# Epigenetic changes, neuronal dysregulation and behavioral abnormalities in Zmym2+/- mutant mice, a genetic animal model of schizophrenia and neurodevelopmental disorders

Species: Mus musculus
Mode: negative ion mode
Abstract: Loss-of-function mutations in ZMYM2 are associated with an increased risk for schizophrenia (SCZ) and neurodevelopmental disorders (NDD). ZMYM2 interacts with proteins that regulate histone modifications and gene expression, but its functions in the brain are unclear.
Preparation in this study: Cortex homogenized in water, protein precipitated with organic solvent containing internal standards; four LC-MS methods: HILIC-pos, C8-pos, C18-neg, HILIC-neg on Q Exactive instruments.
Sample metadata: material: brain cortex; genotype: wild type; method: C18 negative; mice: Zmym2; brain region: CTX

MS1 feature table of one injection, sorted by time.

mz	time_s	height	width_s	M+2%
257.077	53	7.8e5	3	-
233.006	53	7.5e5	3	-
404.130	53	7.3e5	3	-
731.101	53	7.2e5	2	-
263.040	53	7.1e5	2	-
112.988	53	6.3e5	4	-
187.072	53	6.0e5	3	-
297.070	53	5.7e5	2	-
395.047	53	5.7e5	2	-
345.022	53	4.9e5	3	-
217.082	53	4.6e5	3	-
203.067	53	4.4e5	2	-
251.979	53	4.1e5	2	-
324.010	53	4.1e5	1	-
293.044	53	4.0e5	2	-
328.058	53	4.0e5	1	-
304.060	53	3.9e5	3	-
159.893	53	3.7e5	3	-
119.035	53	3.4e5	3	-
302.028	53	3.4e5	2	-
288.940	53	3.4e5	3	-
232.051	53	3.3e5	2	-
633.125	53	1.1e6	2	-
105.019	53	8.6e5	2	-
505.107	53	8.2e5	3	-
304.078	53	7.6e5	2	-
75.008	53	6.5e5	3	-
368.058	53	5.0e5	2	-
247.056	53	4.8e5	2	-
829.078	53	4.8e5	2	-
229.046	53	4.0e5	2	-
233.077	53	3.6e5	2	-
476.074	53	7.1e5	2	-
781.141	53	6.6e5	2	-
841.163	53	3.6e5	2	-
414.042	53	3.4e5	2	-
535.117	53	1.2e6	4	-
231.032	53	1.2e6	2	-
711.115	53	6.4e5	3	-
236.023	53	6.1e5	2	-
277.036	53	5.0e5	1	-
354.061	53	4.5e5	3	-
536.094	53	4.0e5	3	-
186.045	53	4.0e5	2	-
268.915	53	3.8e5	3	-
406.064	54	2.5e6	2	-
293.999	54	1.4e6	2	-
401.049	54	1.1e6	2	-
261.072	54	9.8e5	3	-
371.070	54	7.8e5	1	-
174.063	54	6.9e5	3	-
273.965	54	6.9e5	2	-
576.073	54	6.3e5	2	-
366.020	54	5.9e5	2	-
293.990	54	5.3e5	1	-
516.052	54	4.8e5	2	-
391.976	54	4.8e5	1	-
473.080	54	2.2e6	3	-
404.059	54	2.0e6	3	-
71.013	54	1.7e6	3	-
213.078	54	7.2e5	5	-
807.097	54	6.0e5	3	-
444.032	54	1.4e6	2	-
290.087	54	8.0e5	3	-
507.886	54	5.9e5	2	-
302.099	54	4.6e5	3	-
291.037	54	4.5e5	4	-
214.070	54	3.5e5	3	-
538.116	54	1.9e6	2	-
563.112	54	1.8e6	3	-
393.043	54	1.6e6	3	-
533.101	54	1.3e6	3	-
504.051	54	9.3e5	2	-
72.993	54	7.2e5	3	-
605.863	54	7.1e5	3	-
388.064	54	6.9e5	2	-
170.045	54	4.6e5	2	-
533.066	54	4.0e5	1	-
247.857	54	3.9e5	4	-
324.093	54	3.4e5	2	-
401.060	55	2.5e6	3	-
451.049	55	2.1e6	2	-
368.998	55	2.0e6	7	-
362.050	55	2.0e6	3	-
560.138	55	1.6e6	3	-
526.996	55	1.6e6	2	-
579.072	55	1.5e6	2	-
336.015	55	1.3e6	2	-
436.965	55	1.3e6	2	-
258.038	55	1.2e6	3	-
253.049	55	9.9e5	2	-
223.001	55	8.8e5	3	-
349.053	55	8.7e5	3	-
505.072	55	7.8e5	2	-
522.941	55	7.7e5	1	-
230.991	55	7.6e5	2	-
593.087	55	6.7e5	1	-
249.873	55	6.3e5	5	-
117.928	55	5.1e5	2	-
320.062	55	4.7e5	3	-
